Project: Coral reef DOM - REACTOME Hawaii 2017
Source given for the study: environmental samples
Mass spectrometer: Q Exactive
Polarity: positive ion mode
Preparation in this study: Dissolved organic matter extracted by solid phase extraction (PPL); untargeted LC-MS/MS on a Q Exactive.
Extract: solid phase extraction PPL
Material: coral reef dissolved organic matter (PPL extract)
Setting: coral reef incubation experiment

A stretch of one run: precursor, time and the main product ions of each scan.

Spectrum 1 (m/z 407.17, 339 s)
m/z 93.0697 = 10, 97.0648 = 7, 119.0854 = 8, 133.1012 = 10, 157.1014 = 10, 173.0964 = 8, 185.0964 = 7, 201.0917 = 10, 201.1284 = 8, 209.1313 = 9, 223.1118 = 12, 241.1223 = 8, 251.1433 = 8, 255.1002 = 8, 255.1389 = 8, 257.1537 = 12, 269.1176 = 12, 279.1368 = 8, 283.1327 = 25, 283.1674 = 7, 297.1480 = 14, 301.1432 = 10, 301.1784 = 7, 311.1264 = 10, 315.1216 = 10, 315.1570 = 13, 325.1429 = 10, 343.1544 = 25, 347.1518 = 9, 361.1271 = 10, 361.1654 = 20, 371.1504 = 13, 375.1474 = 12, 389.1167 = 9, 389.1606 = 57, 407.1692 = 100.

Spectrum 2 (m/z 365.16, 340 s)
m/z 95.0492 = 8, 119.0858 = 7, 145.1008 = 8, 149.0965 = 7, 173.0965 = 7, 177.0916 = 6, 183.1166 = 8, 185.0959 = 7, 185.1325 = 8, 187.1116 = 18, 199.1123 = 16, 203.1064 = 7, 211.1482 = 9, 213.1274 = 8, 217.1220 = 7, 223.1132 = 6, 227.1423 = 8, 237.1264 = 6, 241.1222 = 18, 243.1008 = 6, 255.1379 = 16, 257.1539 = 6, 259.1325 = 19, 273.1495 = 14, 283.1324 = 20, 287.1265 = 9, 301.1425 = 28, 301.1772 = 6, 305.1375 = 9, 311.1274 = 6, 319.1533 = 29, 329.1378 = 32, 347.1116 = 10, 347.1494 = 39, 347.1869 = 9, 365.1586 = 100.

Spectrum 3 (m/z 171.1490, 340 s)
m/z 83.0856 = 12, 88.9525 = 2, 89.0710 = 71, 111.0440 = 1, 171.1492 = 100.

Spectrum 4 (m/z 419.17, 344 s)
m/z 78.9648 = 5, 87.0440 = 5, 95.0853 = 6, 109.1016 = 5, 111.0803 = 5, 149.0234 = 5, 159.0805 = 6, 163.0750 = 7, 173.0969 = 6, 211.1115 = 5, 215.1091 = 5, 225.1288 = 7, 227.1055 = 7, 257.1539 = 5, 273.0387 = 5, 281.1509 = 6, 313.1431 = 5, 327.1593 = 7, 339.1602 = 6, 355.1540 = 7, 357.1682 = 6, 361.1836 = 8, 373.1666 = 7, 379.3790 = 6, 383.1490 = 7, 387.1442 = 5, 401.1560 = 14, 416.8274 = 5, 419.1706 = 100.

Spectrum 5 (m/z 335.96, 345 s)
m/z 211.9832 = 25, 275.8772 = 30, 290.9009 = 100, 318.1721 = 3, 335.9591 = 95.

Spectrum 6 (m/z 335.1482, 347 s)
m/z 105.0700 = 8, 131.0856 = 11, 145.1013 = 7, 151.0754 = 7, 157.1010 = 23, 159.0805 = 8, 159.1167 = 11, 161.0957 = 8, 171.1160 = 8, 173.0959 = 8, 175.1116 = 11, 183.1174 = 8, 187.1110 = 19, 197.1327 = 9, 201.0913 = 9, 201.1281 = 10, 203.1066 = 7, 215.1071 = 18, 215.1435 = 9, 225.1283 = 10, 227.1423 = 9, 229.1224 = 24, 243.1379 = 22, 245.1543 = 11, 253.1211 = 9, 257.1184 = 10, 271.1330 = 38, 275.1279 = 19, 281.1190 = 7, 289.1432 = 41, 299.1283 = 18, 299.1634 = 17, 317.0963 = 26, 317.1386 = 45, 317.1757 = 18, 335.1479 = 100.

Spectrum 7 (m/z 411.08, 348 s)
m/z 79.0544 = 8, 81.0697 = 7, 83.0494 = 8, 87.0442 = 7, 89.0420 = 21, 99.0442 = 22, 101.0597 = 56, 102.0634 = 7, 109.0649 = 18, 111.0441 = 21, 115.0391 = 7, 129.0548 = 9, 133.1006 = 7, 135.0801 = 7, 137.0597 = 51, 139.0309 = 55, 161.0599 = 7, 175.0077 = 100, 179.0717 = 13, 185.0636 = 10, 225.1294 = 7, 227.0739 = 8, 245.0845 = 57, 281.0500 = 17, 315.1246 = 8, 327.0534 = 32, 329.1384 = 7, 347.1490 = 10, 357.1712 = 10, 358.1333 = 7, 365.1619 = 7, 375.1415 = 16, 375.1831 = 7, 393.0667 = 9, 393.1525 = 9, 411.0803 = 8.

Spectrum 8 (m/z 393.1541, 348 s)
m/z 101.0597 = 39, 109.0648 = 6, 119.0859 = 6, 145.1011 = 6, 159.1182 = 7, 171.1168 = 8, 173.0958 = 8, 183.1161 = 7, 185.0958 = 6, 197.1329 = 6, 201.1293 = 6, 227.1065 = 6, 241.1593 = 6, 245.1167 = 6, 255.1379 = 9, 257.1555 = 6, 269.1174 = 8, 269.1526 = 7, 283.1331 = 10, 283.1670 = 6, 285.1479 = 8, 287.1289 = 10, 287.1624 = 7, 301.1429 = 15, 311.1285 = 10, 311.1641 = 15, 315.1232 = 8, 319.1537 = 6, 329.1380 = 22, 333.1334 = 6, 347.1481 = 17, 357.1333 = 22, 357.1717 = 9, 375.1430 = 26, 375.1824 = 16, 393.1499 = 100.

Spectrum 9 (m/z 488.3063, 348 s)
m/z 81.0700 = 4, 87.0442 = 10, 89.0598 = 53, 99.0805 = 35, 109.0649 = 2, 117.0546 = 100, 123.0802 = 2, 131.0702 = 4, 133.0859 = 51, 143.1079 = 7, 143.8121 = 2, 161.0808 = 5, 177.1127 = 15, 179.0908 = 3, 187.1336 = 2, 195.1217 = 3, 223.1175 = 4, 239.1489 = 4, 251.1029 = 2, 287.1254 = 3, 379.1777 = 3, 447.3481 = 5, 471.2813 = 20.

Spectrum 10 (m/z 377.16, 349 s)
m/z 95.0854 = 5, 133.1010 = 6, 135.0809 = 5, 143.0853 = 5, 159.0793 = 5, 169.1005 = 7, 173.0957 = 7, 175.0757 = 5, 181.1012 = 5, 183.1177 = 6, 195.1164 = 6, 199.1113 = 6, 201.0913 = 5, 209.1330 = 5, 211.1122 = 9, 213.1274 = 5, 215.1080 = 6, 225.1269 = 7, 229.1226 = 7, 241.1586 = 7, 243.1380 = 6, 253.1223 = 8, 257.1172 = 5, 267.1370 = 6, 269.1523 = 9, 285.1476 = 16, 295.1315 = 6, 299.1278 = 8, 303.1557 = 6, 313.1434 = 26, 313.1774 = 9, 331.1539 = 23, 341.1390 = 18, 341.1767 = 6, 359.1485 = 33, 377.1584 = 100.

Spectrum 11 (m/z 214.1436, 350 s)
m/z 83.0856 = 10, 87.0441 = 4, 100.0393 = 57, 100.1121 = 11, 115.0390 = 32, 154.1228 = 3, 182.1176 = 100, 214.1434 = 16.

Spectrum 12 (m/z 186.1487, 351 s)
m/z 79.0546 = 3, 81.0702 = 5, 86.0599 = 3, 87.0441 = 2, 91.0543 = 21, 93.0368 = 2, 93.0699 = 20, 95.0491 = 3, 95.0855 = 69, 100.0757 = 4, 101.0597 = 6, 107.0854 = 2, 109.0648 = 2, 109.1012 = 75, 111.0804 = 2, 112.0757 = 2, 112.1121 = 4, 119.0856 = 52, 124.1120 = 2, 134.0965 = 15, 136.1123 = 8, 137.0961 = 94, 154.1227 = 32, 163.1150 = 4, 169.1229 = 3, 186.1489 = 100.

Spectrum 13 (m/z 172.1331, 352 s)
m/z 81.0700 = 6, 83.0857 = 5, 85.0650 = 3, 86.0601 = 2, 87.0441 = 54, 91.0543 = 3, 93.0699 = 2, 95.0854 = 7, 101.0596 = 3, 109.1012 = 100, 111.0806 = 4, 119.0857 = 9, 130.9665 = 4, 137.0963 = 7, 148.9773 = 8, 155.1068 = 13, 172.1329 = 4.

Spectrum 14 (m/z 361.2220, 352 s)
m/z 129.0182 = 100, 139.0029 = 5, 157.0134 = 7, 185.0809 = 49, 297.1476 = 4, 343.1568 = 6.

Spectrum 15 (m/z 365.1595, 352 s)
m/z 119.0853 = 9, 121.0646 = 9, 143.0854 = 12, 157.1014 = 24, 159.1168 = 12, 161.0965 = 12, 163.0760 = 9, 171.1157 = 10, 175.0761 = 9, 187.1116 = 12, 199.1120 = 10, 203.1061 = 13, 211.1124 = 9, 213.1280 = 21, 215.1073 = 11, 227.1071 = 20, 227.1425 = 10, 241.1224 = 20, 245.1171 = 22, 255.1374 = 24, 259.1324 = 13, 269.1161 = 12, 273.1482 = 25, 283.1326 = 26, 287.1263 = 23, 301.1426 = 55, 305.1365 = 12, 311.1262 = 12, 319.1539 = 25, 329.1382 = 37, 329.1739 = 13, 347.1110 = 12, 347.1501 = 47, 347.1801 = 13, 347.1883 = 13, 365.1583 = 100.

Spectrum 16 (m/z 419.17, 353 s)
m/z 109.1229 = 4, 119.0856 = 6, 120.0187 = 4, 125.0595 = 5, 137.0965 = 6, 148.8709 = 5, 149.0951 = 5, 183.1176 = 7, 185.0965 = 5, 229.0871 = 5, 241.1237 = 7, 251.1055 = 6, 267.1378 = 9, 281.1507 = 6, 295.1346 = 7, 327.1590 = 7, 337.1788 = 7, 355.1538 = 11, 357.1707 = 5, 383.1504 = 10, 401.1581 = 10, 419.1714 = 100.

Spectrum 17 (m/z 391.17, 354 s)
m/z 149.0234 = 100, 167.0337 = 9, 239.1436 = 2, 267.1023 = 2, 271.1326 = 2, 281.1550 = 2, 285.1472 = 2, 295.1317 = 2, 327.1230 = 2, 327.1589 = 5, 355.1539 = 4, 373.1656 = 6, 391.1741 = 19.

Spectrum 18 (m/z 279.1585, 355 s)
m/z 95.0855 = 23, 99.0439 = 6, 105.0700 = 5, 107.0492 = 6, 109.0648 = 6, 123.0805 = 90, 133.1013 = 6, 139.0754 = 100, 145.0855 = 6, 145.1007 = 5, 149.0230 = 40, 155.0703 = 13, 157.0858 = 14, 157.1002 = 5, 159.1164 = 5, 165.0912 = 5, 173.0955 = 12, 175.0755 = 5, 177.0909 = 5, 187.1120 = 6, 189.1270 = 5, 191.1058 = 7, 201.0907 = 5, 201.1271 = 13, 215.1074 = 16, 215.1425 = 5, 217.1585 = 6, 219.0572 = 24, 229.1224 = 5, 233.1171 = 16, 233.1537 = 14, 243.1369 = 7, 261.1120 = 5, 261.1170 = 5, 261.1484 = 81, 279.1560 = 42.

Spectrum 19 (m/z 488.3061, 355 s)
m/z 81.0700 = 45, 83.0493 = 6, 83.0857 = 8, 87.0442 = 30, 89.0598 = 100, 99.0804 = 41, 113.0959 = 12, 117.0546 = 24, 133.0860 = 91, 143.1070 = 51, 159.0806 = 7, 171.1018 = 23, 177.1121 = 9, 371.1548 = 6, 447.3496 = 11, 471.2815 = 24.

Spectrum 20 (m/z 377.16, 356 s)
m/z 105.0700 = 5, 107.0855 = 7, 109.0647 = 5, 145.1022 = 6, 149.0963 = 5, 157.1013 = 5, 159.0805 = 4, 161.0962 = 8, 175.1120 = 6, 183.1164 = 7, 197.1321 = 5, 213.1277 = 6, 225.1283 = 6, 239.1431 = 5, 241.1217 = 4, 243.1373 = 5, 253.1231 = 7, 257.1535 = 6, 267.1400 = 12, 269.1534 = 5, 271.1325 = 5, 271.1677 = 5, 285.1483 = 13, 289.1417 = 5, 291.1945 = 8, 299.1281 = 8, 313.1432 = 22, 313.1764 = 9, 317.1382 = 7, 331.1533 = 20, 331.1891 = 5, 341.1408 = 6, 341.1776 = 5, 359.1491 = 29, 359.1888 = 5, 377.1573 = 100.

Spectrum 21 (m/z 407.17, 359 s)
m/z 87.0442 = 12, 89.0597 = 100, 99.0442 = 7, 99.0804 = 7, 107.0859 = 8, 109.0650 = 8, 133.0855 = 44, 143.1063 = 8, 149.0961 = 9, 157.1007 = 7, 161.0959 = 10, 167.0851 = 7, 173.0965 = 8, 177.1118 = 7, 187.1118 = 9, 189.0904 = 7, 195.1194 = 7, 225.1261 = 6, 227.1088 = 7, 255.1376 = 9, 265.1234 = 9, 283.1305 = 8, 287.1263 = 9, 297.1481 = 20, 301.1438 = 10, 325.1446 = 12, 325.1815 = 7, 343.1531 = 20, 343.1908 = 8, 353.1388 = 7, 361.1661 = 11, 371.1475 = 11, 371.1873 = 8, 389.1599 = 24, 390.1599 = 7, 407.1704 = 82.

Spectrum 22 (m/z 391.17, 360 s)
m/z 149.0235 = 100, 167.0342 = 11, 285.1497 = 2, 309.1472 = 2, 327.1604 = 6, 345.1331 = 2, 345.1703 = 2, 355.1543 = 2, 373.1248 = 2, 373.1644 = 7, 391.1739 = 22.

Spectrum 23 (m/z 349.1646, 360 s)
m/z 97.0650 = 8, 109.0644 = 9, 119.0857 = 11, 157.1010 = 14, 159.0808 = 9, 161.0961 = 15, 171.1169 = 23, 173.0962 = 12, 177.0913 = 10, 183.1163 = 14, 185.0973 = 12, 185.1323 = 9, 187.1118 = 10, 197.1315 = 11, 199.1120 = 11, 203.1055 = 15, 211.1134 = 9, 215.1070 = 9, 225.1282 = 9, 229.1227 = 11, 231.1377 = 9, 239.1430 = 14, 243.1376 = 26, 257.1529 = 10, 267.1363 = 11, 271.1339 = 11, 285.1140 = 12, 285.1478 = 32, 303.1583 = 30, 313.1432 = 28, 313.1775 = 10, 317.1422 = 9, 331.1185 = 13, 331.1540 = 55, 331.1900 = 10, 349.1645 = 100.

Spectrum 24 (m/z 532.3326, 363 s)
m/z 80.0963 = 3, 81.0701 = 29, 82.9561 = 4, 85.0648 = 4, 87.0441 = 23, 89.0598 = 100, 99.0803 = 35, 113.0963 = 8, 117.0546 = 64, 133.0860 = 99, 143.1073 = 29, 171.1017 = 8, 177.1123 = 20, 187.1333 = 17, 234.0581 = 4, 234.8165 = 4, 287.1266 = 4, 447.3480 = 15, 515.3054 = 8.

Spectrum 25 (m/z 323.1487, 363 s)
m/z 93.0698 = 8, 107.0857 = 9, 109.0651 = 8, 123.0799 = 8, 131.0859 = 10, 135.0810 = 11, 145.1014 = 7, 151.0753 = 10, 157.1012 = 21, 159.1175 = 11, 161.0963 = 9, 165.0917 = 10, 171.1165 = 8, 173.0964 = 12, 175.0769 = 8, 175.1115 = 20, 177.0919 = 8, 181.0865 = 8, 185.0960 = 9, 191.1064 = 12, 205.1234 = 9, 217.1229 = 26, 219.1372 = 8, 231.1021 = 10, 231.1386 = 21, 241.1224 = 8, 245.1176 = 22, 259.1328 = 38, 259.1687 = 10, 277.1431 = 24, 287.1270 = 33, 287.1603 = 17, 291.1206 = 9, 305.1375 = 41, 305.1724 = 10, 323.1472 = 100.

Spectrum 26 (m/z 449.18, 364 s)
m/z 80.0546 = 5, 87.0440 = 7, 89.0598 = 73, 93.0692 = 6, 95.9063 = 5, 102.0677 = 8, 133.0860 = 53, 152.0783 = 5, 155.1000 = 6, 160.0841 = 5, 177.1115 = 11, 221.1378 = 9, 253.1221 = 8, 395.1819 = 7, 413.1610 = 10, 417.1570 = 8, 431.1684 = 8, 447.3479 = 21, 449.1801 = 100.

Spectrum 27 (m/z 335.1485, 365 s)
m/z 95.0493 = 6, 95.0856 = 7, 119.0859 = 7, 127.0760 = 6, 133.1012 = 8, 135.0801 = 6, 145.1013 = 8, 159.0809 = 7, 159.1169 = 23, 161.0963 = 8, 173.1324 = 7, 175.0754 = 8, 183.1167 = 8, 185.0946 = 7, 185.1327 = 7, 187.1116 = 10, 201.1275 = 9, 203.1073 = 6, 215.1071 = 17, 215.1427 = 7, 225.1281 = 8, 227.1418 = 9, 229.1225 = 10, 243.1009 = 6, 243.1379 = 11, 257.1554 = 8, 261.1478 = 9, 271.1329 = 33, 273.1498 = 16, 289.1429 = 9, 299.1270 = 10, 299.1634 = 10, 317.1382 = 37, 317.1743 = 18, 317.2092 = 7, 335.1472 = 100.

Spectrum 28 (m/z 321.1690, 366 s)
m/z 99.0444 = 12, 105.0697 = 17, 119.0857 = 16, 129.0181 = 13, 135.0804 = 13, 145.1017 = 35, 147.1167 = 11, 150.0549 = 15, 157.1014 = 14, 159.1167 = 17, 161.0961 = 16, 171.1172 = 32, 173.0960 = 32, 173.1330 = 15, 177.0907 = 11, 187.1115 = 18, 191.1066 = 11, 197.0977 = 11, 201.1278 = 11, 203.1058 = 11, 215.1066 = 32, 217.1227 = 13, 219.1026 = 11, 229.1225 = 19, 229.1582 = 15, 243.1019 = 12, 243.1376 = 34, 257.1187 = 18, 257.1532 = 54, 261.1486 = 11, 275.1284 = 16, 275.1648 = 39, 285.1479 = 38, 303.1231 = 37, 303.1590 = 66, 321.1694 = 100.

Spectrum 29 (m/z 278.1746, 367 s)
m/z 79.0544 = 9, 81.0701 = 60, 107.0854 = 8, 109.0649 = 27, 110.0598 = 2, 124.1121 = 1, 125.0962 = 2, 126.0912 = 4, 152.1073 = 11, 153.0908 = 4, 170.1176 = 17, 232.1689 = 2, 246.1142 = 1, 260.1353 = 2, 260.1625 = 8, 278.1747 = 100.

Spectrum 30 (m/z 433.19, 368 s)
m/z 83.8747 = 4, 105.0702 = 5, 187.1118 = 8, 199.1111 = 7, 217.1220 = 6, 281.1500 = 5, 369.1690 = 7, 415.1769 = 11, 433.1954 = 100.

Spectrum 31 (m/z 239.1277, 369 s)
m/z 83.0492 = 11, 85.0285 = 84, 93.0697 = 11, 95.0855 = 44, 97.0648 = 30, 107.0856 = 41, 109.0650 = 12, 109.1014 = 13, 111.0440 = 11, 111.0803 = 5, 113.0961 = 20, 119.0855 = 8, 121.0648 = 25, 123.0439 = 9, 125.0961 = 100, 133.1010 = 10, 135.0806 = 9, 137.0961 = 81, 139.0753 = 35, 143.0859 = 4, 149.0595 = 6, 151.0389 = 4, 151.1115 = 11, 153.0911 = 20, 155.1067 = 23, 161.0961 = 39, 163.0753 = 39, 175.1118 = 9, 179.1067 = 53, 181.0856 = 14, 193.1220 = 9, 194.1176 = 30, 197.1173 = 24, 203.1068 = 26, 221.1174 = 62, 239.1275 = 55.

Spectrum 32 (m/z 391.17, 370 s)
m/z 95.0854 = 2, 109.0647 = 3, 123.0803 = 13, 124.0883 = 6, 149.0234 = 100, 167.0337 = 10, 249.1281 = 2, 255.1384 = 2, 267.1375 = 2, 309.1471 = 3, 313.1436 = 2, 327.1213 = 2, 327.1581 = 6, 345.1334 = 3, 345.1712 = 2, 355.1556 = 3, 373.0295 = 4, 373.1634 = 7, 373.2055 = 4, 391.1742 = 21.

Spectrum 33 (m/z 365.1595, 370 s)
m/z 81.0703 = 11, 83.0494 = 10, 95.0495 = 8, 107.0855 = 8, 145.1016 = 9, 147.0812 = 9, 171.1170 = 12, 177.0907 = 8, 187.1111 = 8, 199.1112 = 10, 209.1335 = 9, 225.1283 = 8, 227.1074 = 9, 229.1222 = 9, 231.1396 = 12, 243.1387 = 8, 245.1177 = 14, 255.1375 = 23, 257.1546 = 10, 259.1328 = 13, 259.1695 = 8, 269.1170 = 10, 273.1483 = 24, 283.1314 = 13, 287.1278 = 22, 287.1627 = 9, 301.1428 = 28, 301.1772 = 11, 305.1382 = 12, 319.1541 = 27, 319.1910 = 8, 329.1386 = 30, 329.1739 = 9, 347.1487 = 46, 347.1846 = 19, 365.1581 = 100.

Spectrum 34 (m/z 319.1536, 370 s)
m/z 81.0700 = 7, 95.0853 = 6, 107.0859 = 8, 123.0801 = 7, 129.0185 = 39, 137.0605 = 6, 143.0341 = 10, 143.0857 = 6, 149.0964 = 8, 159.1171 = 11, 171.1161 = 8, 173.0968 = 7, 175.1124 = 6, 184.9401 = 6, 185.0810 = 21, 185.0956 = 5, 185.1320 = 7, 199.1116 = 9, 213.1270 = 6, 217.0856 = 5, 217.1229 = 8, 227.1436 = 19, 231.1388 = 7, 241.1218 = 7, 245.1165 = 6, 255.1380 = 9, 257.1534 = 5, 259.1336 = 8, 273.1119 = 7, 273.1472 = 18, 287.1381 = 8, 291.1562 = 6, 301.1103 = 8, 301.1439 = 29, 301.1783 = 8, 319.1537 = 100.

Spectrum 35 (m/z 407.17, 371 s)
m/z 89.0598 = 49, 99.0440 = 100, 107.0857 = 5, 117.0545 = 19, 119.0859 = 5, 131.0853 = 6, 133.0859 = 26, 133.1003 = 5, 157.1013 = 7, 171.1175 = 8, 173.0963 = 5, 175.0751 = 5, 177.1113 = 7, 185.0952 = 5, 187.1116 = 6, 197.1322 = 6, 215.1058 = 7, 217.0855 = 5, 217.1211 = 5, 241.1232 = 8, 283.1330 = 9, 287.1272 = 8, 297.1484 = 17, 301.1424 = 9, 311.1263 = 6, 315.1565 = 7, 325.1448 = 9, 325.1804 = 6, 329.1377 = 7, 343.1553 = 19, 347.1474 = 7, 362.2343 = 9, 371.1475 = 20, 375.1438 = 9, 389.1583 = 30, 407.1716 = 81.

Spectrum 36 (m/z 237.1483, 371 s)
m/z 81.0700 = 2, 83.0492 = 2, 85.0285 = 1, 91.0540 = 1, 93.0699 = 3, 95.0492 = 2, 99.0440 = 3, 105.0699 = 2, 107.0853 = 2, 109.0647 = 4, 111.0804 = 1, 117.0697 = 1, 119.0854 = 3, 121.0647 = 5, 121.1012 = 2, 131.0854 = 4, 133.1014 = 2, 135.0804 = 5, 135.1167 = 2, 137.0595 = 6, 139.0754 = 3, 144.0933 = 2, 149.0963 = 2, 149.1320 = 2, 151.0755 = 3, 153.0905 = 1, 159.1169 = 29, 161.0959 = 2, 163.0753 = 10, 173.1323 = 3, 177.1274 = 9, 181.0859 = 15, 191.1434 = 2, 201.1274 = 2, 219.1379 = 9, 237.1485 = 100.

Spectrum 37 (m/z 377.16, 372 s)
m/z 81.0700 = 5, 83.0488 = 5, 95.0492 = 5, 107.0854 = 5, 109.0652 = 5, 111.0439 = 6, 119.0858 = 6, 121.1010 = 6, 123.0809 = 5, 129.0547 = 7, 131.0857 = 8, 133.1011 = 5, 137.0958 = 5, 145.1016 = 6, 157.1018 = 7, 159.1178 = 6, 167.1431 = 7, 183.1158 = 5, 197.1327 = 5, 199.1114 = 5, 211.1120 = 6, 215.1085 = 5, 239.1638 = 8, 267.1393 = 5, 271.1317 = 7, 273.1832 = 5, 285.1485 = 14, 291.1958 = 15, 313.1427 = 16, 313.1796 = 6, 331.1544 = 17, 341.1377 = 5, 341.1743 = 8, 359.1497 = 18, 359.1872 = 12, 377.1583 = 100.

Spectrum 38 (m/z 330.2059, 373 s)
m/z 84.0809 = 6, 102.0913 = 17, 106.0197 = 1, 107.0489 = 2, 107.0852 = 1, 109.0649 = 1, 121.9780 = 1, 135.0804 = 17, 249.1500 = 2, 267.1382 = 6, 272.2005 = 2, 277.1453 = 1, 295.1501 = 1, 330.2058 = 100.

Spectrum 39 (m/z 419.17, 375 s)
m/z 75.0444 = 6, 107.0859 = 4, 143.0845 = 4, 145.1020 = 4, 157.1015 = 8, 171.1164 = 6, 173.0965 = 5, 201.1298 = 5, 209.1317 = 5, 216.1511 = 4, 251.1444 = 4, 267.1369 = 5, 295.1322 = 6, 355.1542 = 8, 359.1497 = 6, 373.1655 = 8, 383.1501 = 7, 401.1573 = 11, 419.1676 = 100.

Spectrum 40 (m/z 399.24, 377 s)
m/z 83.0493 = 2, 85.1010 = 2, 99.0439 = 6, 101.0594 = 3, 111.0437 = 4, 129.0543 = 4, 135.0803 = 2, 147.0650 = 2, 163.0626 = 3, 173.0961 = 2, 187.1107 = 2, 215.1077 = 2, 250.8152 = 2, 289.1404 = 2, 292.3605 = 2, 335.1471 = 3, 367.1345 = 2, 382.1564 = 2, 399.2345 = 100.
